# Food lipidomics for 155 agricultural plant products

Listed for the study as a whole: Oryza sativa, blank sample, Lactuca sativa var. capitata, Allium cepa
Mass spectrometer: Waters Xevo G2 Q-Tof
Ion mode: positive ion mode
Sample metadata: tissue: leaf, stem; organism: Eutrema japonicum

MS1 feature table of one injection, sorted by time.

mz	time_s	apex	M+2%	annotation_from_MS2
584.423	202	2.6e3	-
762.514	202	1.6e3	-
397.381	203	3.2e4	-
594.470	203	1.9e4	-
858.535	203	7.7e3	-
940.591	203	2.7e3	-
756.534	203	1.6e3	-
755.525	203	1.4e3	-
571.462	205	3.5e3	-
928.596	206	6.6e3	-
569.431	207	2.4e4	-
953.562	207	9.5e3	-
419.314	207	3.0e3	-
724.489	209	1.3e5	-	C40H71NO8P+
551.422	209	1.1e5	11
595.471	209	3.8e4	9
708.468	209	1.3e4	-
794.540	209	2.0e3	-
345.257	209	1.6e3	-
764.530	211	1.1e6	-
834.530	211	5.0e4	-
767.541	211	3.1e4	-
747.506	211	1.7e4	-
335.257	211	1.4e4	-
806.562	211	1.2e4	-
752.522	211	7.6e3	-
1454.984	211	4.5e3	-
1458.992	211	1.6e3	-
850.547	213	6.1e4	-
833.519	213	5.8e4	-
1485.006	213	2.4e4	-
760.512	213	7.6e3	-
572.475	213	3.1e3	-
778.538	215	2.0e6	13	PC 36:6, C44H76NO8P [M+H]+
1518.059	215	1.7e3	-
184.072	215	1.4e3	-
736.490	217	3.4e5	12	PE 36:6, C41H70NO8P [M+H]+
762.527	217	1.4e5	-	C40H77NO10P+
573.487	217	1.3e5	-
745.500	217	8.4e4	-	C40H73O10P [M+H]+
1523.040	217	3.5e4	45
1514.032	217	2.5e4	42
1472.994	217	2.0e4	-
740.520	217	1.7e4	-
931.619	217	2.6e3	-
778.717	217	1.4e3	-
1487.018	219	2.2e4	35
784.517	219	4.8e3	-
698.479	219	3.0e3	-
754.536	222	1.1e5	13
726.505	222	5.2e4	-	C40H73NO8P+
957.636	222	2.3e4	-
835.532	222	1.9e4	-
551.423	222	1.9e4	-
852.560	222	1.7e4	-
568.426	222	1.4e4	-
710.474	222	1.3e4	-
597.486	222	1.3e4	-
788.543	222	6.6e3	-
1463.018	222	4.9e3	-
792.560	226	9.1e5	15
613.481	226	1.4e5	-
615.489	226	1.5e4	-
335.257	226	1.2e4	-
595.471	226	1.1e4	-
780.694	226	2.2e3	-
759.528	226	1.4e3	-
1573.049	226	1.4e3	-
780.551	228	6.0e5	-	C44H78NO8P [M+H]+
1465.031	228	4.9e4	-
575.502	228	3.0e4	-
764.542	228	2.9e4	-
742.536	228	2.6e4	16
1477.032	228	2.1e4	45
747.516	228	1.6e4	-
775.530	228	7.7e3	-
1468.038	228	7.3e3	-
700.493	228	7.2e3	-
1519.061	228	5.6e3	-
1515.045	228	4.3e3	-
1527.070	228	4.0e3	44
1476.017	228	4.0e3	-
738.505	230	1.2e5	-	PE 36:5, C41H72NO8P [M+H]+
702.505	230	1.2e5	11	C38H73NO8P+
573.485	230	4.9e4	-
685.479	230	3.0e4	-
740.512	230	1.5e4	-
1422.986	230	1.3e4	-
1450.006	230	5.7e3	-
1424.992	230	4.8e3	-
878.573	230	4.1e3	-
861.549	230	2.4e3	-
728.521	232	1.1e5	17
932.631	232	7.6e4	-
429.371	232	3.6e4	-
599.501	232	3.3e4	-
711.490	232	2.9e4	-
768.555	232	2.5e4	-
1491.046	232	1.6e4	-
934.637	232	1.4e4	-
1439.016	232	6.1e3	-
1449.019	232	2.4e3	-
1517.078	232	1.7e3	-
806.569	234	5.8e4	-	PC 38:6, C46H80NO8P [M+H]+
1469.049	234	9.8e3	-
1442.036	234	6.9e3	-
790.557	234	1.7e3	-
1451.028	234	1.3e3	-
756.552	237	1.6e6	12	C42H78NO8P [M+H]+
760.556	237	5.7e3	-
1516.113	237	3.2e3	-
714.505	239	4.5e5	11	PE 34:3, C39H72NO8P [M+H]+
1428.011	239	4.2e4	-
1538.120	239	4.2e4	45
1496.072	239	3.7e4	-
1470.058	239	3.0e4	33
1498.079	239	1.6e4	-
782.710	239	3.2e3	-
1463.036	239	2.8e3	-
1505.082	239	1.8e3	-
184.074	239	1.6e3	-
1562.113	239	1.4e3	-
782.567	241	1.1e6	13
1564.135	241	2.5e4	-
1454.028	241	2.3e4	-
704.520	241	1.4e4	-
577.516	241	1.4e4	-
1566.144	241	1.3e4	-
1469.063	241	5.8e3	-
687.493	241	3.5e3	-
1427.012	241	2.6e3	-
740.521	243	3.3e5	13	C41H75NO8P+
1480.043	243	2.9e4	-
1522.087	243	2.4e4	48
934.644	243	9.5e3	-
840.616	243	3.9e3	-
1483.057	243	3.3e3	-
732.550	245	2.2e4	12
1453.014	245	1.8e3	-
808.582	247	2.0e4	-
690.503	247	6.8e3	-
1495.078	247	3.9e3	-
601.522	247	3.4e3	-
770.570	249	4.8e4	13	C43H81NO8P+
730.536	249	3.0e4	-	C40H77NO8P+
688.488	249	1.6e4	-
960.660	249	1.1e4	16
601.517	249	9.8e3	-
713.502	249	8.4e3	-
728.523	249	7.9e3	-
693.446	249	3.1e3	-
551.500	249	2.8e3	-
697.478	249	2.4e3	29
695.457	249	1.7e3	-
758.565	251	3.1e5	15	PC 34:2, C42H80NO8P [M+H]+
716.520	251	1.2e5	11	PE 34:2, C39H74NO8P [M+H]+
1472.081	251	4.4e3	87
754.544	251	2.9e3	-
816.619	251	2.2e3	-
1516.131	251	1.7e3	-
796.587	254	8.0e4	14
617.513	254	1.1e4	-
1458.049	254	2.4e3	-
758.469	254	1.9e3	-
1542.140	254	1.6e3	-
1433.027	254	1.4e3	-
742.533	256	6.8e4	14	PE 36:3, C41H76NO8P [M+H]+
706.533	256	4.6e3	-
577.515	256	3.0e3	-
740.513	256	2.4e3	-
1526.115	256	2.1e3	-
1484.059	256	2.1e3	-
630.506	258	1.0e5	-	DG 36:6, C39H64O5 [M+NH4]+
814.553	258	1.3e4	-
613.480	258	1.3e4	-
632.510	258	1.0e4	-
711.473	258	5.3e3	-
671.463	258	3.6e3	18
335.257	258	3.2e3	-
746.570	258	2.7e3	-
784.477	258	2.3e3	-
816.563	258	1.5e3	-
698.486	258	1.4e3	-
784.579	260	2.8e5	-
774.595	260	1.8e5	14
748.580	260	3.3e4	-
1517.121	260	2.9e3	-
713.490	260	2.1e3	-
603.526	260	2.1e3	-
430.378	262	3.7e4	-
429.371	262	2.3e4	-
772.583	262	7.0e3	-
595.470	262	3.9e3	-
551.424	262	3.2e3	-
842.632	262	2.5e3	-
810.595	264	2.7e4	-	PC 38:4, C46H84NO8P [M+H]+
768.549	264	1.2e4	-
770.557	264	3.5e3	-
895.522	264	1.4e3	-
806.553	264	1.4e3	-
